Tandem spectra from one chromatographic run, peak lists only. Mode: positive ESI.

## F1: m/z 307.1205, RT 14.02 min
(217.0502 100)
(133.0656 54)
(202.0270 46)
(161.0601 44)
(146.0372 36)
(118.0420 31)
(189.0551 27)
(174.0299 26)
(218.0535 18)
(203.0292 13)
(134.0002 12)
(115.0547 10)
(162.0643 10)
(103.0565 9)

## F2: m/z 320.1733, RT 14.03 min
(202.9079 100)
(140.9581 59)
(100.0483 55)
(183.9106 49)
(201.9284 34)
(124.0463 32)
(139.0139 31)
(186.9166 30)
(161.8904 30)
(197.8620 29)
(118.9139 24)
(103.9584 24)
(199.1084 22)
(164.8293 22)

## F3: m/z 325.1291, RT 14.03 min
(202.9055 100)
(184.9012 46)
(193.8806 43)
(220.9368 30)
(128.8777 30)
(105.0371 20)
(189.0572 18)
(127.8725 17)
(175.9966 16)
(150.9122 16)
(196.8808 14)
(140.9530 13)
(244.8687 12)
(220.8723 11)

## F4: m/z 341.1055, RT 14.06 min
(202.9080 100)
(139.1113 43)
(197.0503 39)
(128.8709 32)
(204.9791 31)
(128.0615 31)
(220.9209 31)
(140.9158 29)
(154.9762 24)
(154.0810 23)
(180.9310 23)
(255.1414 22)
(194.9305 19)
(211.8407 13)

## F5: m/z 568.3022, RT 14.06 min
(100.0414 100)
(136.0649 63)
(369.7961 46)
(376.1346 42)
(406.7810 41)
(308.1509 37)
(462.3000 37)
(393.9610 34)
(378.8578 30)
(306.8945 25)
(237.1552 22)
(332.9032 21)
(451.7550 20)
(254.8482 17)

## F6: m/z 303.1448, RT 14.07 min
(217.0522 100)
(189.0558 51)
(202.0264 42)
(161.0585 26)
(140.9566 23)
(119.0140 23)
(110.9629 20)
(128.8702 19)
(142.9458 18)
(157.0253 18)
(133.0681 16)
(151.0419 15)
(133.9920 15)
(118.0444 15)

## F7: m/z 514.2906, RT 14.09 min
(271.1067 100)
(108.0421 66)
(110.0641 65)
(349.3888 58)
(181.1720 49)
(172.1112 48)
(392.8269 47)
(117.0557 34)
(285.0904 33)
(161.0761 26)
(133.0911 25)
(221.1008 24)
(320.0378 22)
(100.9687 21)

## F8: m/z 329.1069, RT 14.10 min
(188.9039 100)
(172.9321 63)
(163.9206 60)
(300.8020 54)
(139.0679 52)
(262.8942 51)
(150.9593 40)
(124.9389 34)
(140.9122 34)
(192.9187 33)
(162.9045 33)
(242.8871 33)
(168.9671 29)
(136.9357 28)

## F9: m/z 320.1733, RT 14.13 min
(202.9101 100)
(100.0503 39)
(144.9151 38)
(140.9157 37)
(121.9483 32)
(132.9902 26)
(205.0447 22)
(107.0892 22)
(125.0596 21)
(193.0507 20)
(132.9646 20)
(108.0417 19)
(243.0682 17)
(201.1069 17)

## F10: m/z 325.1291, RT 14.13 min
(202.9067 100)
(198.8550 35)
(220.9203 30)
(189.0818 30)
(150.0156 25)
(108.0400 20)
(147.1110 18)
(246.8795 18)
(162.9200 17)
(132.9643 15)
(112.9696 15)
(176.8893 14)
(190.9279 13)
(183.0081 12)

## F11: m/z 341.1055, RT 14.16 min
(202.9069 100)
(220.9227 43)
(298.1002 32)
(166.9558 30)
(184.8927 30)
(190.9298 28)
(218.1109 27)
(100.9655 26)
(148.9645 26)
(125.8705 26)
(119.0512 24)
(159.8780 22)
(158.0702 20)
(248.9884 19)

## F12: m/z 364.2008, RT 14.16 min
(100.0461 100)
(115.0576 79)
(106.9422 75)
(177.8738 73)
(160.9098 73)
(240.9029 69)
(204.9204 68)
(144.9471 64)
(182.8515 55)
(282.8654 52)
(266.8882 52)
(233.0354 46)
(202.9106 39)
(216.8869 36)

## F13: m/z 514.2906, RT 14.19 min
(396.8333 100)
(117.0556 87)
(312.1541 73)
(133.0882 72)
(147.0618 64)
(392.8552 48)
(201.1221 45)
(189.1552 44)
(368.8461 43)
(351.8282 42)
(314.8167 40)
(118.0561 40)
(256.8879 32)
(341.7169 23)

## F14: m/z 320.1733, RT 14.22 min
(100.0456 100)
(125.0614 72)
(202.9044 54)
(222.8645 30)
(205.8955 27)
(154.9762 23)
(158.8817 22)
(140.9534 15)
(176.8989 14)
(161.0734 14)
(111.0818 13)
(178.9363 13)
(122.9184 12)
(120.9527 10)

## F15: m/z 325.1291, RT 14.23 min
(202.9096 100)
(108.9642 36)
(128.9451 30)
(304.8371 27)
(152.9103 26)
(144.8817 21)
(163.0575 20)
(138.9673 19)
(109.0247 19)
(162.8761 18)
(120.9503 17)
(192.8876 17)
(309.0632 13)
(220.9182 12)

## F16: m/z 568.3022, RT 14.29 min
(402.8159 100)
(106.0371 81)
(229.1062 63)
(100.0481 55)
(199.0332 42)
(133.0592 37)
(230.8852 28)
(475.8011 25)
(456.1452 25)
(448.0377 22)
(127.9571 16)
(452.7473 16)
(457.2421 14)
(315.0598 13)

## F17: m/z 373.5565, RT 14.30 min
(136.0638 100)
(108.0437 78)
(177.0624 59)
(284.1309 55)
(204.0318 55)
(272.8486 51)
(262.8824 43)
(283.1191 43)
(220.0123 40)
(226.8808 39)
(280.8835 38)
(278.8882 35)
(227.0982 34)
(269.8843 34)

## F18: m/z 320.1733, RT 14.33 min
(156.9531 100)
(100.0486 86)
(202.9096 63)
(157.9743 60)
(157.9141 48)
(146.9315 46)
(217.0457 44)
(161.0662 38)
(150.9253 36)
(121.9527 34)
(178.9562 33)
(198.9270 31)
(149.0233 31)
(105.9501 26)

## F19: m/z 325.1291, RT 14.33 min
(202.9101 100)
(124.9399 39)
(220.9177 32)
(163.9176 30)
(160.9479 26)
(184.8908 25)
(180.9355 19)
(216.8002 19)
(121.0462 17)
(151.8865 15)
(118.9188 12)
(171.8652 11)
(161.0984 10)
(139.9128 8)

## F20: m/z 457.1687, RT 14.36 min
(312.1503 100)
(283.1209 58)
(105.0498 56)
(284.1278 56)
(306.9484 51)
(172.9335 47)
(249.9608 37)
(279.1315 37)
(366.8879 35)
(280.8866 35)
(323.8543 32)
(255.0859 30)
(192.2415 23)
(256.8989 23)

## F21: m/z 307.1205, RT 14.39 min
(217.0512 100)
(202.0285 60)
(189.0541 55)
(161.0621 45)
(133.0642 41)
(146.0361 32)
(174.0354 25)
(203.0283 25)
(118.0432 24)
(218.0550 21)
(133.9994 20)
(162.0635 18)
(105.0698 16)
(202.9113 13)

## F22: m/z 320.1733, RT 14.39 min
(100.0517 100)
(202.9097 84)
(120.9554 52)
(220.9263 34)
(135.0082 27)
(176.9545 25)
(198.9361 24)
(194.0978 21)
(116.9712 21)
(195.0298 20)
(242.8887 20)
(165.0696 19)
(187.9079 18)
(174.9059 17)

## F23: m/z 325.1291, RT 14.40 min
(202.9087 100)
(240.0265 34)
(110.0716 32)
(184.9023 30)
(317.8043 24)
(195.1130 22)
(186.9122 20)
(116.9735 19)
(172.9328 18)
(235.1158 18)
(126.8746 17)
(150.0428 16)
(128.9396 14)
(220.9100 14)

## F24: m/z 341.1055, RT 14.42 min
(220.9215 100)
(194.8790 74)
(118.9164 71)
(313.9796 52)
(202.9082 47)
(124.9751 41)
(200.9241 40)
(244.8883 28)
(191.9857 24)
(188.0704 22)
(180.9519 22)
(255.0150 20)
(147.0669 19)
(155.8836 16)

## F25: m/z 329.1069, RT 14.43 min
(140.9151 100)
(208.8869 68)
(234.9231 65)
(171.8559 60)
(164.8667 58)
(190.9573 57)
(242.8856 53)
(129.9760 45)
(184.8945 34)
(128.8710 32)
(151.9123 32)
(109.1033 28)
(178.9031 27)
(120.9575 26)

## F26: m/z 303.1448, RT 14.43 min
(161.0594 100)
(217.0497 99)
(146.0376 92)
(133.0685 62)
(118.9114 58)
(105.0672 58)
(108.9639 58)
(189.0615 50)
(180.8878 47)
(202.0290 47)
(160.9574 44)
(100.9292 40)
(174.0268 38)
(184.9736 38)

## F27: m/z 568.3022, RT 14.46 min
(382.7426 100)
(429.9746 71)
(292.1060 43)
(239.1007 39)
(364.0334 36)
(209.0399 30)
(543.9125 26)
(136.0663 25)
(398.9630 22)
(378.7598 20)
(449.8105 19)
(373.8319 17)
(447.1496 17)
(181.0419 13)

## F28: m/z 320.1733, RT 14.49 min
(202.9036 100)
(100.0444 49)
(196.9666 45)
(188.9292 40)
(220.9213 40)
(158.0284 36)
(242.8936 27)
(106.9919 27)
(200.9285 26)
(192.9273 23)
(152.9678 20)
(107.0865 18)
(136.9293 18)
(142.9607 17)

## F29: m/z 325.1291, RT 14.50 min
(202.9158 100)
(220.9148 54)
(108.9604 48)
(136.8799 28)
(172.9324 26)
(238.1474 20)
(140.9133 19)
(127.8710 18)
(132.8988 16)
(116.9675 13)
(171.8707 12)
(157.0571 11)
(164.9369 11)
(107.0690 10)

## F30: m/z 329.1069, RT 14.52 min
(109.0651 100)
(175.0760 78)
(231.0959 76)
(105.0712 74)
(151.9111 56)
(214.8699 44)
(178.9619 44)
(146.9679 41)
(242.9016 40)
(148.9449 34)
(205.1031 33)
(100.9231 28)
(110.0766 28)
(141.0656 22)

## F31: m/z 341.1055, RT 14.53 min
(202.9131 100)
(213.8754 65)
(260.8920 50)
(178.8994 50)
(221.8922 49)
(174.8370 49)
(171.9137 47)
(220.9141 41)
(150.9601 35)
(222.8705 33)
(184.8988 31)
(338.8275 29)
(116.9712 23)
(292.8496 18)

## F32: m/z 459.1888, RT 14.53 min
(284.1311 100)
(312.1591 72)
(283.1145 29)
(184.9128 28)
(285.1230 27)
(283.8219 26)
(332.0866 25)
(173.0982 22)
(194.8829 21)
(297.0512 19)
(265.0842 19)
(350.0927 17)
(313.1715 17)
(267.1128 16)

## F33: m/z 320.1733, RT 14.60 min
(202.9089 100)
(100.0471 54)
(174.9770 49)
(111.0011 45)
(125.0583 45)
(120.9531 44)
(122.9537 27)
(202.0550 27)
(170.8277 27)
(186.9153 26)
(217.8597 22)
(184.8956 21)
(124.9361 19)
(176.9030 19)

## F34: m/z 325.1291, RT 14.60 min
(202.9109 100)
(220.9143 36)
(184.8941 25)
(109.1038 23)
(158.8969 16)
(128.8671 15)
(204.9188 15)
(146.9708 15)
(273.1703 15)
(137.0008 14)
(143.9215 12)
(138.9611 11)
(244.8717 10)
(170.8635 10)

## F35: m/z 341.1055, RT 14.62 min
(202.9099 100)
(220.9192 65)
(222.9187 36)
(145.0976 31)
(210.8868 27)
(242.8857 26)
(124.9403 24)
(178.9051 18)
(167.0990 18)
(115.0236 17)
(228.9362 16)
(218.8240 15)
(188.9344 14)
(196.9705 11)

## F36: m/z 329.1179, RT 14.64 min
(111.8918 100)
(165.0195 77)
(128.8685 73)
(191.8854 60)
(179.0813 54)
(260.0076 52)
(138.9590 49)
(198.9291 46)
(189.0468 45)
(214.8604 41)
(151.9159 38)
(140.9203 36)
(102.9442 34)
(169.0468 33)

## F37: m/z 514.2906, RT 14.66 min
(369.8173 100)
(389.8070 58)
(358.2333 49)
(129.1021 47)
(233.9318 40)
(352.9321 31)
(293.1585 30)
(117.8342 27)
(318.8896 24)
(439.4363 24)
(405.7737 22)
(281.1225 20)
(248.8770 18)
(376.8665 16)

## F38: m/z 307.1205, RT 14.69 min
(217.0507 100)
(161.0596 66)
(189.0559 42)
(202.0267 39)
(146.0375 34)
(118.0413 20)
(103.0554 14)
(174.0318 14)
(133.0638 13)
(119.0433 12)
(218.0539 11)
(140.9550 8)
(241.0550 8)
(190.0594 7)

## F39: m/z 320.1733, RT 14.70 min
(202.9122 100)
(161.0647 58)
(217.0445 35)
(100.0476 35)
(114.9855 31)
(214.8654 30)
(188.9261 27)
(140.9069 25)
(180.9444 23)
(198.9283 19)
(175.9800 18)
(116.9737 17)
(165.9115 16)
(204.0645 16)

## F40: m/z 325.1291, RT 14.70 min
(202.9103 100)
(168.9111 15)
(184.9007 14)
(134.9570 12)
(142.8922 10)
(188.9240 10)
(174.8711 10)
(177.8758 10)
(108.9567 9)
(190.9289 8)
(244.8758 8)
(262.8902 7)
(119.0668 7)
(162.9247 6)

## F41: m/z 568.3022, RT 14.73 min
(100.0484 100)
(176.1075 78)
(162.0286 51)
(334.0194 49)
(267.9597 47)
(184.0250 39)
(316.0646 31)
(130.1111 19)
(383.4353 18)
(530.7255 14)
(434.7816 14)
(291.0866 12)
(390.8680 11)
(388.1448 11)

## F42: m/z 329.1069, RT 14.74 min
(155.0805 100)
(141.9189 75)
(194.9208 67)
(144.0923 49)
(111.8953 44)
(122.0555 39)
(129.9281 38)
(214.8549 38)
(204.9420 36)
(132.9616 34)
(120.9533 32)
(156.8869 31)
(244.8788 29)
(231.8742 28)

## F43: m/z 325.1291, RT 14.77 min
(202.9103 100)
(110.9692 39)
(116.9512 35)
(111.8876 34)
(151.0708 27)
(196.9579 26)
(140.9576 24)
(220.9217 21)
(168.8845 20)
(170.1002 19)
(136.9697 17)
(126.9580 16)
(203.8875 15)
(155.8775 14)

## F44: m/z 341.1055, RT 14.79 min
(202.9085 100)
(135.9559 48)
(175.0781 43)
(172.8558 30)
(132.9188 27)
(168.8996 21)
(107.0831 21)
(249.8430 17)
(206.8945 17)
(120.9523 16)
(247.1165 13)
(111.0372 13)
(140.9565 12)
(224.8824 12)

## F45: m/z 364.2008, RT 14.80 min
(132.9664 100)
(214.8679 81)
(160.9346 74)
(210.8905 63)
(216.9125 46)
(216.8403 32)
(206.8733 29)
(200.9276 26)
(284.8722 25)
(188.8992 24)
(157.9908 24)
(170.9236 23)
(136.0625 22)
(137.0628 22)

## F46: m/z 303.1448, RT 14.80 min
(110.9633 100)
(108.9597 80)
(116.9694 79)
(138.9666 75)
(118.0836 55)
(100.9913 41)
(161.9812 33)
(101.9528 31)
(163.0514 28)
(131.0325 25)
(108.9894 20)
(153.0723 18)
(242.0845 18)
(203.0622 16)

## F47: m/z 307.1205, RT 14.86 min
(217.0494 100)
(202.0282 68)
(161.0612 67)
(146.0367 39)
(118.0418 37)
(133.0673 27)
(189.0570 23)
(174.0328 21)
(160.0503 17)
(203.0300 12)
(162.0638 9)
(229.0548 9)
(145.0652 7)
(147.0326 6)

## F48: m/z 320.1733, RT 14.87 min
(100.0472 100)
(205.0484 45)
(202.9417 43)
(112.9627 34)
(170.9746 32)
(202.9031 29)
(121.0576 28)
(184.9018 28)
(134.9146 27)
(180.8761 26)
(208.1224 22)
(145.0335 20)
(119.9514 20)
(102.9146 20)

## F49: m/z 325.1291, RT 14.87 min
(202.9084 100)
(220.9166 55)
(131.0820 54)
(132.9459 46)
(248.9772 36)
(244.9221 35)
(164.9285 28)
(154.9020 26)
(109.9564 21)
(251.8569 21)
(184.8942 17)
(106.9681 17)
(180.8665 12)
(218.9394 11)

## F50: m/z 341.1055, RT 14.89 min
(202.9119 100)
(119.0850 99)
(100.9707 86)
(210.9218 76)
(261.9126 73)
(139.9213 67)
(194.9285 65)
(134.9645 60)
(184.8954 60)
(175.0359 54)
(180.9267 34)
(145.0965 27)
(266.7764 26)
(165.9424 26)

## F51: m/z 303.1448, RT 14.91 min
(217.0497 100)
(161.0598 93)
(133.0645 60)
(202.0263 37)
(140.9569 34)
(146.0360 32)
(118.0399 29)
(133.9950 23)
(201.0390 20)
(229.0573 18)
(124.9088 17)
(174.9848 16)
(107.0514 16)
(188.9098 15)

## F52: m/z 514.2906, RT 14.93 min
(408.9628 100)
(356.0472 84)
(181.0820 64)
(131.0676 61)
(265.8844 56)
(308.1022 39)
(312.6953 38)
(292.8853 35)
(100.0485 32)
(117.0656 31)
(137.0516 27)
(263.0732 26)
(337.8382 25)
(422.2904 24)

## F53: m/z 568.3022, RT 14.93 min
(100.0510 100)
(183.1427 62)
(349.1023 37)
(252.9447 36)
(305.0023 36)
(392.9749 35)
(466.8653 31)
(562.1534 24)
(394.8580 24)
(223.0810 24)
(320.1163 23)
(431.8293 23)
(125.0205 20)
(274.9710 19)

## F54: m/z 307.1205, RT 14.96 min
(217.0506 100)
(161.0602 64)
(202.0272 58)
(146.0372 43)
(189.0550 27)
(218.0527 20)
(133.0651 17)
(118.0431 16)
(103.0534 13)
(162.0647 11)
(134.0673 8)
(105.0693 8)
(173.0592 7)
(174.0597 7)

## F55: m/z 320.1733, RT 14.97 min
(149.0243 100)
(193.0874 76)
(122.9478 61)
(156.9579 55)
(101.0581 42)
(176.9517 42)
(127.9203 41)
(160.9685 38)
(174.9971 34)
(184.9597 34)
(184.9066 32)
(140.9521 25)
(189.1014 24)
(130.9349 22)

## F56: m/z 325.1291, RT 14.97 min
(202.9096 100)
(284.1135 34)
(239.8817 32)
(220.9099 28)
(108.0467 25)
(106.9643 25)
(100.0440 24)
(220.8767 24)
(171.0013 20)
(140.9528 20)
(190.9245 19)
(171.8678 16)
(140.9140 14)
(204.8316 12)

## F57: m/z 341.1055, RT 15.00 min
(202.9159 100)
(137.0569 63)
(220.9147 50)
(248.9863 39)
(265.0233 31)
(251.9890 29)
(182.9974 27)
(108.0425 26)
(196.9669 25)
(140.9173 21)
(136.0618 20)
(124.9174 16)
(258.9148 16)
(228.9242 11)

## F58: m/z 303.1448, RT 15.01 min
(217.0534 100)
(161.0591 44)
(229.0494 41)
(110.9600 40)
(189.0569 37)
(133.0657 33)
(103.0398 32)
(146.0349 30)
(108.9727 26)
(115.0535 24)
(202.0275 24)
(171.0261 22)
(112.9975 20)
(109.0128 18)

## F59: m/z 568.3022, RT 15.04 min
(299.7998 100)
(136.0587 65)
(184.1095 47)
(272.8350 46)
(372.8185 43)
(133.1073 41)
(462.8030 41)
(182.0539 32)
(223.1130 29)
(360.7961 29)
(347.7310 28)
(100.0478 24)
(289.1629 23)
(468.7648 20)

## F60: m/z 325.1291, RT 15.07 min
(202.9125 100)
(205.9330 27)
(220.9251 18)
(125.0424 12)
(144.9178 12)
(116.9692 12)
(134.8857 12)
(112.9653 11)
(118.0872 9)
(150.9177 8)
(254.9954 7)
(193.1055 7)
(170.8739 7)
(131.0675 6)

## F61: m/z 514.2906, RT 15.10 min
(102.0900 100)
(282.9035 96)
(352.8697 94)
(100.0480 69)
(117.0550 54)
(174.9282 50)
(375.7739 46)
(251.8500 40)
(417.2565 37)
(387.7368 35)
(251.8828 33)
(136.0583 33)
(239.0984 30)
(277.9002 30)

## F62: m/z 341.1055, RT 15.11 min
(202.9104 100)
(220.9204 76)
(176.8878 30)
(149.0595 29)
(187.1154 24)
(136.9545 22)
(114.9417 20)
(164.8646 18)
(224.8712 18)
(184.8905 16)
(162.9190 13)
(111.0312 13)
(222.9142 11)
(192.8907 8)

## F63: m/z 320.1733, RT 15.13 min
(100.0472 100)
(202.9111 24)
(186.9162 19)
(112.9657 18)
(101.0458 15)
(112.0509 14)
(130.9578 13)
(155.0691 12)
(100.1160 12)
(132.9224 11)
(217.0529 9)
(146.0787 9)
(132.8868 8)
(244.9182 8)

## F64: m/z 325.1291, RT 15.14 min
(202.9118 100)
(128.9606 34)
(186.8802 32)
(171.8578 31)
(116.9761 29)
(178.8883 28)
(220.9188 26)
(240.8902 21)
(127.8758 20)
(175.8964 19)
(146.9224 17)
(214.0673 17)
(100.0449 15)
(277.7887 15)

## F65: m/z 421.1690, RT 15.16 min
(283.1221 100)
(299.1151 91)
(255.1193 81)
(285.1358 81)
(136.0578 68)
(167.1096 44)
(143.9232 42)
(137.0617 41)
(200.0904 41)
(211.0571 40)
(181.8651 39)
(231.9049 37)
(162.9224 35)
(107.0447 28)

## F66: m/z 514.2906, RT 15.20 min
(117.0586 100)
(295.2381 85)
(151.1029 49)
(288.8604 37)
(462.7907 27)
(337.9094 21)
(271.1319 19)
(461.9780 19)
(425.6636 17)
(109.0240 17)
(346.0326 17)
(109.0403 15)
(312.2127 15)
(330.2017 14)

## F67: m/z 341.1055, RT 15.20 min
(202.9051 100)
(189.9191 79)
(248.9885 42)
(134.0821 42)
(113.9391 25)
(178.9453 25)
(220.9067 24)
(138.9590 24)
(212.0603 23)
(220.9573 22)
(179.8847 22)
(160.9603 21)
(161.9460 20)
(204.9126 16)

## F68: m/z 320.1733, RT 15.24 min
(100.0466 100)
(202.9151 83)
(103.0534 77)
(163.9262 67)
(220.9141 66)
(158.8887 57)
(188.9261 43)
(100.9876 41)
(230.0565 39)
(202.0221 37)
(101.0541 36)
(158.9713 32)
(137.0504 31)
(121.0661 31)

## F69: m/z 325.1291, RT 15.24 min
(202.9116 100)
(129.9380 34)
(215.8600 33)
(240.9002 23)
(220.9265 17)
(204.9207 16)
(131.9269 15)
(264.8091 15)
(100.0430 15)
(143.9724 14)
(144.9093 13)
(169.8668 11)
(182.9244 10)
(140.9160 9)

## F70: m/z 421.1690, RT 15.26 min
(299.1159 100)
(255.1265 65)
(283.1273 26)
(289.8984 23)
(228.0729 23)
(198.9341 20)
(189.0854 19)
(213.0749 17)
(256.1129 15)
(308.9047 15)
(253.0735 14)
(271.1266 13)
(169.0780 12)
(254.9643 12)

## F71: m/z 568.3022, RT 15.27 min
(242.8559 100)
(100.0466 68)
(282.9565 35)
(110.0664 29)
(167.0785 23)
(415.1878 23)
(426.7641 21)
(343.1429 14)
(290.0875 13)
(370.8714 12)
(211.1056 11)
(177.9846 11)
(240.0288 10)
(347.0303 9)

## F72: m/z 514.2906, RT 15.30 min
(125.0572 100)
(362.8515 72)
(306.8830 63)
(290.8595 46)
(354.7723 45)
(315.7878 39)
(222.0693 37)
(360.8609 37)
(222.8522 33)
(137.0744 33)
(239.9068 33)
(305.8770 21)
(373.8867 21)
(336.8653 19)

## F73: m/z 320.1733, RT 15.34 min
(202.9108 100)
(140.9595 87)
(120.9463 71)
(218.8798 69)
(102.9397 54)
(160.9084 46)
(146.0182 43)
(153.9587 38)
(148.9770 37)
(220.9178 36)
(177.0524 34)
(149.0312 28)
(149.0577 28)
(125.0569 24)

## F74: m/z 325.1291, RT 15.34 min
(202.9083 100)
(105.0326 30)
(220.9104 21)
(142.9466 19)
(111.0037 14)
(132.9666 13)
(149.0518 13)
(196.9715 13)
(221.8946 13)
(139.0081 12)
(119.0896 12)
(127.8726 12)
(136.9861 9)
(100.9309 9)

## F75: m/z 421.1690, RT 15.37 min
(299.1178 100)
(255.1262 57)
(285.1272 42)
(257.8926 36)
(136.0633 32)
(374.8173 31)
(298.9867 29)
(262.8830 26)
(212.0711 24)
(280.8540 22)
(328.8775 20)
(197.0829 17)
(271.1147 17)
(236.9266 14)

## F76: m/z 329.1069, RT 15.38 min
(163.8883 100)
(156.8973 95)
(225.8769 71)
(102.9944 68)
(226.0988 57)
(150.0976 47)
(171.8625 41)
(174.9667 37)
(123.0009 35)
(242.8926 29)
(180.9171 28)
(146.0729 26)
(211.0719 24)
(129.8743 21)

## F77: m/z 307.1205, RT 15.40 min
(217.0507 100)
(161.0605 80)
(146.0364 61)
(202.0302 52)
(133.0645 52)
(189.0564 46)
(218.0551 36)
(174.0304 33)
(118.0396 28)
(134.0017 17)
(103.0517 12)
(202.9108 11)
(203.0317 10)
(105.0710 10)

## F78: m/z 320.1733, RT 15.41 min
(180.9156 100)
(112.9725 78)
(182.9130 70)
(151.9229 65)
(100.0537 58)
(143.0158 47)
(202.9110 43)
(122.9151 42)
(169.9667 41)
(184.9064 33)
(145.9077 29)
(203.0432 29)
(217.0410 28)
(116.9653 26)

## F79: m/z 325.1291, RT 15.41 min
(202.9080 100)
(220.9135 74)
(126.9867 44)
(119.0195 40)
(193.0553 36)
(261.1760 36)
(118.9433 35)
(204.1406 32)
(144.9168 25)
(178.9547 22)
(132.9530 20)
(184.8895 20)
(147.0278 19)
(171.8703 18)

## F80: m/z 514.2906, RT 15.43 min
(117.0513 100)
(323.2910 60)
(203.0925 45)
(307.9945 40)
(475.7351 36)
(124.0793 34)
(261.1783 33)
(197.0727 27)
(235.0376 23)
(242.0998 18)
(352.8633 18)
(401.0122 18)
(229.0067 17)
(306.1451 17)

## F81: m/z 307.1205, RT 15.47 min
(217.0516 100)
(161.0625 48)
(202.0261 48)
(146.0369 35)
(118.0429 27)
(133.0637 23)
(189.0615 22)
(174.0388 20)
(218.0576 17)
(133.9991 13)
(175.0308 12)
(203.0333 11)
(202.9085 9)
(229.0466 8)

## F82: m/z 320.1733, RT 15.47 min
(100.0478 100)
(202.9122 58)
(112.9577 34)
(269.9190 33)
(122.9544 28)
(190.9444 26)
(262.8872 22)
(128.9182 22)
(115.0538 21)
(143.0376 21)
(223.8925 18)
(135.9946 17)
(250.0968 16)
(100.9804 14)

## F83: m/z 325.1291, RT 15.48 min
(202.9043 100)
(220.9208 40)
(187.8683 36)
(188.9313 22)
(264.8774 22)
(220.8118 19)
(127.9697 11)
(127.8805 11)
(140.9598 10)
(298.1827 10)
(203.9980 9)
(184.9082 9)
(135.0031 6)
(118.9180 6)

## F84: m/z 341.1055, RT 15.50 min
(202.9087 100)
(242.8865 43)
(166.0771 41)
(220.9236 32)
(260.9027 30)
(164.8710 30)
(178.9380 24)
(165.0484 22)
(148.0061 17)
(211.0040 17)
(206.9016 14)
(203.9102 14)
(167.1122 13)
(214.1261 11)

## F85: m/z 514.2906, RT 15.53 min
(166.0656 100)
(258.0587 79)
(357.7827 50)
(231.0577 37)
(313.1167 35)
(496.7299 34)
(325.1339 31)
(156.0753 28)
(201.1868 20)
(117.0550 18)
(347.8256 15)
(163.0754 14)
(363.8459 14)
(304.3004 14)

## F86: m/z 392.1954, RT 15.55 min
(209.1165 100)
(136.0585 72)
(244.8696 62)
(215.0817 56)
(243.8910 48)
(184.0217 44)
(200.9206 43)
(216.9475 35)
(254.0795 35)
(123.0791 33)
(108.0422 30)
(258.8977 26)
(264.9464 24)
(310.7991 24)

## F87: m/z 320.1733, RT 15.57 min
(100.0460 100)
(180.9179 36)
(202.9092 29)
(188.8924 28)
(200.9282 26)
(121.0856 25)
(148.0765 23)
(186.9161 21)
(132.9883 19)
(176.0475 19)
(198.9308 14)
(143.9142 13)
(184.8988 11)
(170.0649 11)

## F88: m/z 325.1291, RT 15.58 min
(202.9118 100)
(144.9316 72)
(158.9094 56)
(220.9179 56)
(184.8964 50)
(224.8559 44)
(205.0631 40)
(188.8936 39)
(186.9142 38)
(128.9614 36)
(104.9403 36)
(204.8042 30)
(129.9607 29)
(190.9244 28)

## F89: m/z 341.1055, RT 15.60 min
(202.9118 100)
(110.9580 35)
(120.9559 31)
(108.0799 23)
(220.9218 23)
(174.0555 20)
(238.8724 16)
(160.9093 16)
(262.8842 13)
(250.9573 10)
(192.8861 10)
(266.1287 10)
(193.0342 9)
(217.9403 9)

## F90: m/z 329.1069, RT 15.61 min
(107.0864 100)
(224.8797 80)
(143.9188 65)
(113.9501 55)
(171.9054 50)
(136.0341 44)
(201.9190 39)
(222.8920 34)
(196.0950 27)
(103.0565 26)
(213.8547 24)
(134.9590 23)
(164.8649 21)
(224.9208 21)

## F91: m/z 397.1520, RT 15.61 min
(270.9620 100)
(198.1027 34)
(102.0537 24)
(169.9256 22)
(290.8541 19)
(292.8910 12)
(301.8436 11)
(195.0729 11)
(271.1664 10)
(115.0887 10)
(243.0486 9)
(195.0248 9)
(291.0112 8)
(274.8376 8)

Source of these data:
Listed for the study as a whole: Human, Rat, Mouse, Monkey
Acquired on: 6530 QTOF/MS
This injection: material: liver microsomes; time: 4 h
Project: sildenafil citrate in vitro metabolism data at human, rat, mouse, monkey, dog microsome
Keywords: sildenafil, liver microsome, metabolite, metabolism
